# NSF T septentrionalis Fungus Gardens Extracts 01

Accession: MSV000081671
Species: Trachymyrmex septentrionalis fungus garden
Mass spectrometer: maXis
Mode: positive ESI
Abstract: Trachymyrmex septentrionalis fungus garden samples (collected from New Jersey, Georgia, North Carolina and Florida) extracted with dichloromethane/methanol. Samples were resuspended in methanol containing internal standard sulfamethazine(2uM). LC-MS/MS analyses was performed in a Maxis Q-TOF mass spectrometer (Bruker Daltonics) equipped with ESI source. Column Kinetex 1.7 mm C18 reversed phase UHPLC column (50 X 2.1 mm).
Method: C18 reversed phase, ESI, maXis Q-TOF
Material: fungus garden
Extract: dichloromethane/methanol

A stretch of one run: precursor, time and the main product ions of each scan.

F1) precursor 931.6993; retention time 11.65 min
+++ (> 30 %) at m/z 503.2406, 693.2913, 928.6812, 928.7307, 929.6956, 929.7426.
++ (5–30 %) at m/z 504.2534, 601.5145, 607.2540, 655.2761, 694.2988, 715.4949, 803.5773, 804.5922, 807.6330, 847.6356, 927.7056, 931.6866.

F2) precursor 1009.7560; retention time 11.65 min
+++ (> 30 %) at m/z 388.1729, 406.1875, 407.1892.
++ (5–30 %) at m/z 342.1687, 351.1472, 389.1684, 404.1696, 415.2206, 424.1883, 443.2184, 505.3728, 559.2814, 649.4669, 945.6617, 954.7223, 1004.0608, 1006.6823, 1007.7055.

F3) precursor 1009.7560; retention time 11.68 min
+++ (> 30 %) at m/z 406.1841, 407.1892.
++ (5–30 %) at m/z 217.0526, 319.0957, 353.1187, 360.1806, 388.1708, 394.1490, 404.1742, 536.3139, 653.2643, 900.1122, 905.6968, 934.7048, 952.7312, 1005.7197, 1006.7072, 1007.7796.

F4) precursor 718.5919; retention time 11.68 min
+++ (> 30 %) at m/z 718.5950.
++ (5–30 %) at m/z 233.1918, 281.2454, 387.2429, 409.2681, 409.3350, 424.3957, 491.3365, 562.4547, 570.6014, 604.8002, 628.5607, 647.5630, 673.5455, 683.3203, 698.5675, 716.5283, 716.5642.

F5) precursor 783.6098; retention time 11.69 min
+++ (> 30 %) at m/z 783.6043.
++ (5–30 %) at m/z 247.0566, 316.1651, 339.2982, 341.1935, 393.2982, 411.3650, 475.2762, 497.3149, 500.3443, 527.3577, 528.3654, 698.9661, 714.5659, 762.5797, 780.5894, 780.6769, 781.4960.

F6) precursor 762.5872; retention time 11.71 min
+++ (> 30 %) at m/z 762.5891.
++ (5–30 %) at m/z 380.2031, 494.3513, 650.4625, 651.4666.
+ (≤ 5 %) at m/z 260.1261, 408.2067, 475.0023, 505.3911, 520.3243, 538.3318, 604.4650, 605.4571, 606.4723, 607.4853, 759.5636, 759.6338, 760.5767.

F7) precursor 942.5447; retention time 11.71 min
+++ (> 30 %) at m/z 699.2789, 700.2792.
++ (5–30 %) at m/z 514.2289, 527.2414, 537.2368, 558.2263, 613.2373, 614.2496, 615.2429, 637.2224, 701.2838, 813.5295, 923.5359, 924.5357, 938.7354, 939.7526, 940.7535, 942.5459.

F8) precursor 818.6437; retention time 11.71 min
+++ (> 30 %) at m/z 818.6496.
++ (5–30 %) at m/z 239.1349, 303.2385, 308.1518, 326.1588, 341.2022, 356.2112, 370.1526, 418.2635, 508.4098, 562.3891, 676.5975, 706.5217, 719.5026, 750.6544, 781.6664, 815.6136, 816.6332.

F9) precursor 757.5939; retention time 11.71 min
+++ (> 30 %) at m/z 501.3445, 757.5919.
++ (5–30 %) at m/z 208.0381, 219.1806, 257.2330, 401.3049, 402.9818, 426.2215, 474.3228, 505.4280, 538.3339, 577.4963, 693.6403, 727.6406, 753.7336, 754.6260, 755.5229, 755.5701.

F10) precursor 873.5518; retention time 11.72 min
+++ (> 30 %) at m/z 873.5556.
++ (5–30 %) at m/z 871.5601.
+ (≤ 5 %) at m/z 196.1154, 209.1282, 309.2742, 505.4086, 533.2419, 553.2733, 591.2554, 592.2591, 593.2748, 594.2856, 597.2695, 814.5472, 831.6039, 833.5723, 870.5580, 870.6370.

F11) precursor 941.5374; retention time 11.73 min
+++ (> 30 %) at m/z 699.2834, 700.2883, 937.7432, 938.7500, 939.7520.
++ (5–30 %) at m/z 275.1943, 295.1724, 537.2184, 541.2333, 613.2339, 633.2628, 639.2583, 698.2889, 701.2873, 813.5319, 923.5486, 924.5439, 939.5220.

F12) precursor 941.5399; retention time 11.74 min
+++ (> 30 %) at m/z 699.2836, 700.2825, 937.7487, 938.7420, 939.7555.
++ (5–30 %) at m/z 404.2890, 575.5097, 633.2540, 660.2795, 661.2540, 673.2629, 698.2705, 809.6248, 817.6004, 923.5210, 923.5540, 939.5280, 941.5356.

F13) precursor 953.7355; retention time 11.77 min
+++ (> 30 %) at m/z 951.7177, 953.7244.
++ (5–30 %) at m/z 306.2469, 353.2713, 488.3869, 504.2510, 532.3724, 608.4039, 616.5026, 622.2708, 645.2446, 751.5881, 838.6553, 847.5612, 863.6358, 865.6550, 950.5812, 951.8007.

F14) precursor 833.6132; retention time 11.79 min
+++ (> 30 %) at m/z 833.6115.
++ (5–30 %) at m/z 267.0832, 285.0964, 773.5862, 774.5881, 831.5991.
+ (≤ 5 %) at m/z 268.0813, 286.1029, 287.1033, 445.3702, 491.3880, 494.3783, 535.4097, 535.4500, 751.6349, 774.6277, 783.5383, 831.6907.

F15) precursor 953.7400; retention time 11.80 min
+++ (> 30 %) at m/z 949.7045, 951.7157, 953.7328.
++ (5–30 %) at m/z 231.2017, 391.2968, 565.2780, 594.9690, 603.2593, 658.4276, 673.2863, 695.5276, 767.5825, 807.6195, 839.6058, 909.5273, 935.7300, 949.5910, 950.5560.

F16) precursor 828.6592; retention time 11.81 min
+++ (> 30 %) at m/z 267.0886, 285.0955.
++ (5–30 %) at m/z 180.0681, 221.0830, 249.0829, 265.0738, 268.1005, 275.0566, 307.0892, 313.0919, 379.2096, 453.2151, 503.3607, 587.2721, 825.6756, 825.9778, 826.6078, 826.6671.

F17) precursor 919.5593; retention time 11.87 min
+++ (> 30 %) at m/z 503.2444, 919.5599.
++ (5–30 %) at m/z 360.1447, 362.1616, 380.1707, 504.2487, 505.2537, 595.2430, 607.2541, 622.2843, 623.2675, 683.2780, 901.5475, 902.5478, 915.6686, 916.6813, 917.5604, 917.7255.

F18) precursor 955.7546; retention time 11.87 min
+++ (> 30 %) at m/z 951.7219, 953.7406, 955.7472.
++ (5–30 %) at m/z 323.1023, 362.1580, 367.1273, 380.1707, 384.1684, 451.2150, 781.5919, 794.6052, 811.5983, 823.6325, 827.5999, 839.6368, 895.6971, 935.7252, 937.7307.

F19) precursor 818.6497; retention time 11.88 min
+++ (> 30 %) at m/z 818.6498.
++ (5–30 %) at m/z 418.2623, 660.5216, 706.5276, 707.5251.
+ (≤ 5 %) at m/z 194.0787, 301.1780, 338.1203, 464.2653, 541.3647, 548.3574, 594.4033, 595.4105, 661.5276, 662.5317, 663.5421, 750.6379, 815.6218.

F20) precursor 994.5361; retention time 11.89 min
+++ (> 30 %) at m/z 683.2823, 684.2825, 907.5455, 925.5473, 935.7347.
++ (5–30 %) at m/z 285.1641, 545.3642, 563.2174, 619.2302, 620.2298, 682.2856, 894.5230, 909.5455, 926.5661, 929.5615, 933.6868, 947.5339, 964.5815.

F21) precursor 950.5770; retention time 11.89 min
+++ (> 30 %) at m/z 380.1648, 480.3954, 493.3319, 517.2635, 538.2356, 539.2125, 593.2680, 621.2619, 622.2809, 641.5549, 707.3170, 708.3190, 845.5596, 862.2738, 947.5905, 947.9189, 948.6292, 948.7062.

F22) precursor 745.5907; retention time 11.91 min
+++ (> 30 %) at m/z 743.5204, 745.5825.
++ (5–30 %) at m/z 219.1715, 227.1285, 255.0832, 283.0478, 333.2188, 335.2090, 419.3176, 463.2713, 464.3535, 489.3449, 520.3195, 573.4858, 636.4460, 743.6157, 743.6655, 743.7203.

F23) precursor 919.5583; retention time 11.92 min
+++ (> 30 %) at m/z 503.2411, 917.5473, 919.5545.
++ (5–30 %) at m/z 360.1452, 362.1583, 378.1525, 504.2500, 537.2480, 551.2661, 552.2714, 593.2748, 607.2549, 639.2801, 641.2576, 677.2949, 813.5231, 901.5516, 917.7238.

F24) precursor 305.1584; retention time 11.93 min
+++ (> 30 %) at m/z 305.1561.
++ (5–30 %) at m/z 194.8750, 201.0954, 208.0821, 215.8816, 216.8968, 235.8859, 238.8873, 303.1621.

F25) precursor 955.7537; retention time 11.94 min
+++ (> 30 %) at m/z 953.7363, 955.7615.
++ (5–30 %) at m/z 376.2354, 378.2058, 403.2523, 496.2912, 571.3056, 599.2184, 634.3999, 635.4204, 675.2313, 677.2284, 725.5508, 784.6127, 813.6136, 826.6306, 951.7310, 952.7315.

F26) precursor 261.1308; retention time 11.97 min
+++ (> 30 %) at m/z 261.1303.
++ (5–30 %) at m/z 184.0432, 200.0775, 231.1002, 259.2969.
+ (≤ 5 %) at m/z 210.8822.

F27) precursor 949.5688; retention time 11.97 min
+++ (> 30 %) at m/z 535.2640, 593.2778, 594.2751, 652.2805, 949.5610.
++ (5–30 %) at m/z 269.1432, 507.2236, 534.2712, 653.2850, 681.2973, 873.5485, 881.7568, 883.7640, 901.5206, 902.5544, 915.5503, 945.7371, 946.7057.

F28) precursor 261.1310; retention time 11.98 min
+++ (> 30 %) at m/z 261.1297.
++ (5–30 %) at m/z 192.8702, 217.1700, 245.1622.
+ (≤ 5 %) at m/z 255.1919.

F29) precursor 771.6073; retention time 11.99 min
+++ (> 30 %) at m/z 771.6047.
++ (5–30 %) at m/z 195.1004, 467.3806, 489.3594, 599.5027.
+ (≤ 5 %) at m/z 216.1032, 236.0967, 267.1245, 351.2072, 469.0480, 523.2263, 645.5565, 705.5391, 705.6485, 708.6017, 716.5703, 768.6568, 769.6560.

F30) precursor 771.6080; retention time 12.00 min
+++ (> 30 %) at m/z 771.6103.
++ (5–30 %) at m/z 195.0986, 467.3691, 489.3573, 515.3808, 577.5229, 599.4963.
+ (≤ 5 %) at m/z 222.0805, 349.2444, 469.3738, 523.4938, 578.5225, 698.5511, 702.6002, 710.6379, 711.5684, 712.5303, 724.6567.

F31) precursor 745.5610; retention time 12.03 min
+++ (> 30 %) at m/z 745.5587.
++ (5–30 %) at m/z 633.4294, 634.4403.
+ (≤ 5 %) at m/z 196.0621, 221.0534, 223.0525, 223.1289, 239.0517, 240.0535, 349.1951, 524.3117, 534.3312, 581.4037, 635.4328, 689.5225, 706.6014, 741.6909, 743.5216.

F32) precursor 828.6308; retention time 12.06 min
+++ (> 30 %) at m/z 391.2827, 828.6328.
++ (5–30 %) at m/z 392.2921, 480.3371, 575.4232, 771.6080.
+ (≤ 5 %) at m/z 222.1610, 254.1521, 262.2634, 283.0757, 325.2360, 340.2068, 350.1933, 410.2690, 708.6102, 716.4943, 772.6044, 825.6806.

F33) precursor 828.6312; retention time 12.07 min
+++ (> 30 %) at m/z 391.2810, 828.6303.
++ (5–30 %) at m/z 392.2864, 498.3413, 575.4306, 771.6235.
+ (≤ 5 %) at m/z 207.1359, 209.1662, 256.0864, 262.2470, 278.1344, 349.2306, 393.2766, 529.1530, 576.4267, 654.8669, 772.6107, 825.6631.

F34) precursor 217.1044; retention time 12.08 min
+++ (> 30 %) at m/z 217.1063.
++ (5–30 %) at m/z 174.1010, 186.1062, 201.0902.

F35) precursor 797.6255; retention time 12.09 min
+++ (> 30 %) at m/z 797.6263.
++ (5–30 %) at m/z 515.3704, 603.5255.
+ (≤ 5 %) at m/z 239.2487, 282.1503, 341.1949, 407.3104, 418.3204, 421.3408, 475.2704, 483.2062, 493.3849, 516.3636, 583.3868, 720.4552, 772.6146, 793.6236, 795.4979.

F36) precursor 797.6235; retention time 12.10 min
+++ (> 30 %) at m/z 797.6282.
++ (5–30 %) at m/z 515.3770, 516.3769, 625.5153, 793.4835, 795.6083.
+ (≤ 5 %) at m/z 263.0909, 365.0908, 430.0514, 473.3471, 493.3942, 494.3906, 517.3830, 544.5316, 603.5344, 633.3653, 794.4860, 795.5620.

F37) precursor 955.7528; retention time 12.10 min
+++ (> 30 %) at m/z 825.6167, 953.7466, 955.7556.
++ (5–30 %) at m/z 210.0489, 282.2742, 563.5007, 577.5277, 578.5372, 659.4995, 673.2779, 811.6033, 823.6227, 839.6408, 866.6498, 951.7935, 952.7256, 953.5612, 953.6021.

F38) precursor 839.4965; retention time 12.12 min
+++ (> 30 %) at m/z 839.4971.
++ (5–30 %) at m/z 184.0659, 270.9981, 329.1631, 336.1443, 405.8098, 508.2825, 577.5165, 579.2686, 583.2566, 613.4832, 614.4837, 615.5032, 771.6183, 837.6476.
+ (≤ 5 %) at m/z 283.0247, 308.1437, 586.4785.

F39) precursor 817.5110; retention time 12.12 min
+++ (> 30 %) at m/z 591.4911, 592.4929, 815.6316.
++ (5–30 %) at m/z 216.9208, 226.9561, 353.2673, 365.2345, 390.7961, 486.6981, 499.7663, 551.4907, 579.2659, 593.5070, 613.0074, 639.6083, 706.5171, 760.4673, 815.0349.

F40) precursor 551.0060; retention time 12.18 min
+++ (> 30 %) at m/z 233.0308, 233.2249, 267.9919, 273.1260, 357.0845, 369.0440, 415.9846, 424.9928, 454.4862, 462.9682, 475.3351, 488.9090, 506.4852, 509.8680, 524.1735, 545.8875, 549.3134, 549.3590.

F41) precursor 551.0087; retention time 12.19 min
+++ (> 30 %) at m/z 227.9723, 248.8627, 370.0952, 376.9601, 385.4622, 395.9092, 413.9742, 432.4512, 432.5113, 453.9553, 459.2651, 491.0337, 497.4715, 506.4877, 523.9555, 537.4937, 545.9431, 548.4907.

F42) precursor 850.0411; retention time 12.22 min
+++ (> 30 %) at m/z 807.9954.
++ (5–30 %) at m/z 271.1590, 357.1231, 358.8658, 485.1152, 512.8115, 523.4796, 541.2372, 547.4957, 585.7401, 595.0706, 622.3302, 654.6992, 715.5253, 733.6802, 787.0119, 797.9984, 808.9995.

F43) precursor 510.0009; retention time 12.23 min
+++ (> 30 %) at m/z 214.9161, 250.9394, 395.4807, 424.4783, 480.4972.
++ (5–30 %) at m/z 252.9306, 275.1101, 298.9947, 331.9558, 338.2902, 355.4048, 367.9788, 373.7142, 377.9745, 401.0891, 432.9703, 433.4793, 505.0714.

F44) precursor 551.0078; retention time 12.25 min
+++ (> 30 %) at m/z 214.9124, 309.9843, 324.8584, 338.8182, 370.1903, 377.0709, 377.4622, 377.9724, 433.9467, 434.4559, 442.4783, 453.7612, 471.9920, 473.9724, 477.4266, 523.2314, 523.9390, 539.1210.

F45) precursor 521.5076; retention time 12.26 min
+++ (> 30 %) at m/z 345.1349, 366.7913, 386.4304, 395.9931, 414.2294, 424.4734, 432.4916, 433.9496, 442.4824, 451.4877.
++ (5–30 %) at m/z 233.8925, 296.9077, 321.1400, 386.9890, 404.4850, 426.7540, 441.7507, 468.8358.

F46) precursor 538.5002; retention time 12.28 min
+++ (> 30 %) at m/z 223.1194, 247.8401, 314.9385, 320.1921, 348.9059, 374.7911, 388.8851, 400.2456, 402.9682, 433.2425, 434.6593, 460.7213, 463.4686, 473.0188, 479.0811, 501.1362, 519.8297, 525.9041.

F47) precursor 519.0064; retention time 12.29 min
+++ (> 30 %) at m/z 202.1059, 232.8088, 309.3136, 312.9617, 341.9466, 357.2068, 368.9644, 376.9811, 386.4761, 389.2859, 395.4736, 421.0516, 424.4711, 433.4861, 439.7896, 443.2349, 450.6977, 509.8925.

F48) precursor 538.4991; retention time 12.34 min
+++ (> 30 %) at m/z 166.9415, 204.8906, 286.8542, 320.8299, 352.7990, 376.9777, 384.4614, 386.2244, 386.9724, 397.9698, 423.4643, 424.4671, 425.7556, 446.7489, 446.7826, 473.2218, 479.4832, 491.7687.

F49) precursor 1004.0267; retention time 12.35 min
+++ (> 30 %) at m/z 943.9877.
++ (5–30 %) at m/z 190.8656, 230.8863, 262.9256, 290.9330, 302.8233, 325.9044, 505.0883, 601.2315, 662.0117, 747.2376, 797.0676, 809.5965, 861.9158, 888.8607, 892.1727, 922.0055, 945.0166.

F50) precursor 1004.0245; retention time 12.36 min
+++ (> 30 %) at m/z 944.0046.
++ (5–30 %) at m/z 264.9234, 264.9630, 419.0541, 447.2729, 461.0963, 511.8558, 533.3739, 741.0645, 816.7809, 828.4322, 849.2622, 892.8336, 921.9919, 923.0256, 945.0056, 945.9802, 983.9412.

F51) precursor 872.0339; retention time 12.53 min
+++ (> 30 %) at m/z 829.9828, 830.9728.
++ (5–30 %) at m/z 339.8771, 383.4301, 518.8912, 550.8721, 585.7261, 658.7119, 660.7708, 673.6420, 677.8647, 698.8292, 702.7487, 706.4368, 713.3707, 717.1335, 789.9129, 831.0250.

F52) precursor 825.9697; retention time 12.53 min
+++ (> 30 %) at m/z 825.9702.
++ (5–30 %) at m/z 323.9732, 382.0050, 479.8148, 551.8450, 574.2644, 591.7270, 595.3340, 614.3156, 627.5675, 631.7089, 639.5551, 691.0693, 707.6906, 712.6469, 734.2291, 747.7050, 822.0128.

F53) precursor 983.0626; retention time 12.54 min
+++ (> 30 %) at m/z 922.0177.
++ (5–30 %) at m/z 460.3074, 467.1727, 543.8901, 560.9725, 580.9313, 623.7527, 677.9689, 713.9656, 747.9951, 862.9717, 902.5498, 923.0707, 924.0035, 931.4417, 944.0110, 948.9761, 980.0037.

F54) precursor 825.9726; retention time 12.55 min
+++ (> 30 %) at m/z 825.9666.
++ (5–30 %) at m/z 304.9814, 361.9283, 452.8387, 530.6902, 530.7326, 542.7742, 544.8605, 545.2634, 545.7127, 575.7949, 584.3599, 614.1488, 618.6720, 626.9659, 656.6975, 715.7434, 752.8710.

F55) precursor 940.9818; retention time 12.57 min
+++ (> 30 %) at m/z 374.8721, 442.4859, 480.9952, 639.5876, 677.9726, 724.6815, 730.7654, 741.7881, 754.2872, 769.9105, 771.0518, 787.1539, 902.0335.
++ (5–30 %) at m/z 376.8793, 624.7498, 668.3031, 681.5266, 859.6984.

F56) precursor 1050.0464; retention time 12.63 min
+++ (> 30 %) at m/z 922.0178, 1011.8928, 1029.9208.
++ (5–30 %) at m/z 487.8196, 648.7609, 734.6785, 752.4853, 765.6204, 790.9792, 793.1111, 826.8723, 881.9408, 923.0316, 1005.9637, 1007.0027, 1015.9114, 1035.9276, 1047.9375.

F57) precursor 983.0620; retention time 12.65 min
+++ (> 30 %) at m/z 921.9976, 923.0151, 943.9813.
++ (5–30 %) at m/z 326.0596, 475.0021, 586.7499, 662.6205, 680.4887, 698.2361, 705.0416, 770.3091, 782.9286, 788.6742, 829.9767, 857.0256, 859.7729, 924.0073, 924.0567.

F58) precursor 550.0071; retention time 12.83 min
+++ (> 30 %) at m/z 276.2783, 295.0394, 318.9677, 321.9995, 350.8747, 377.4443, 401.0108, 411.0796, 416.2509, 459.1549, 460.4870, 474.9296, 479.4649, 500.1327, 545.9493.

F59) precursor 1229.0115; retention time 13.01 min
+++ (> 30 %) at m/z 1229.0104.
++ (5–30 %) at m/z 269.9977, 321.8445, 325.8268, 340.9937, 587.2556, 612.4111, 613.9834, 674.2392, 689.6570, 741.7739, 882.7959, 938.5862, 943.9760, 947.6915, 1009.9620, 1035.6135, 1053.7842.

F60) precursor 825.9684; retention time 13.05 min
+++ (> 30 %) at m/z 825.9617.
++ (5–30 %) at m/z 400.9535, 444.7381, 465.9669, 493.1739, 516.6742, 548.6293, 577.2914, 641.3465, 666.0090, 822.0212.
+ (≤ 5 %) at m/z 490.7379, 568.8674, 663.9379, 665.8707, 693.9336, 693.9616, 823.0319.

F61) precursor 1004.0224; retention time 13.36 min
+++ (> 30 %) at m/z 943.9976, 944.9874.
++ (5–30 %) at m/z 335.1891, 393.7557, 397.9215, 415.8927, 422.2061, 442.4642, 498.4933, 545.9857, 688.9302, 712.9894, 810.5145, 814.1624, 845.9673, 922.0250, 945.3664, 945.9984.

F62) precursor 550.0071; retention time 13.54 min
+++ (> 30 %) at m/z 170.1377, 277.0294, 279.8727, 291.9000, 330.8510, 342.9262, 377.0763, 389.0185, 397.0010, 408.9531, 416.9325, 424.9128, 441.4890, 442.9793, 444.7800, 503.1201, 544.9469.
++ (5–30 %) at m/z 234.9581.

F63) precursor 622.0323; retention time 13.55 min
+++ (> 30 %) at m/z 622.0309.
++ (5–30 %) at m/z 341.8907, 407.9038, 416.8279, 417.8813, 418.0262, 438.9609, 448.8561, 454.9861, 462.6926, 475.9915, 477.9933, 520.7959, 535.8751, 536.9428, 540.0037, 558.0008, 568.8268.

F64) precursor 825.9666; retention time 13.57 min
+++ (> 30 %) at m/z 825.9691.
++ (5–30 %) at m/z 453.8662, 471.7220, 558.1889, 565.4374, 604.8339, 616.9719, 641.9849, 646.8239, 678.1348, 684.9926, 693.9489, 701.4725, 725.0203, 802.3015, 822.0117.
+ (≤ 5 %) at m/z 506.7826, 823.0355.

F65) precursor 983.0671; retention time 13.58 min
+++ (> 30 %) at m/z 921.9980, 943.9911.
++ (5–30 %) at m/z 248.9133, 332.9569, 356.8913, 422.8068, 471.0104, 653.2043, 678.6180, 713.8014, 743.6078, 798.9642, 824.9481, 842.9727, 860.5125, 867.9312, 943.9244, 944.9936.

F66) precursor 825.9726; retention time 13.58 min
+++ (> 30 %) at m/z 825.9648.
++ (5–30 %) at m/z 221.0711, 355.9124, 442.8896, 452.8266, 470.7498, 470.7756, 472.7578, 482.8925, 485.3190, 487.7676, 545.7892, 550.6877, 551.1848, 609.8556, 624.7553, 693.9725, 780.7510.
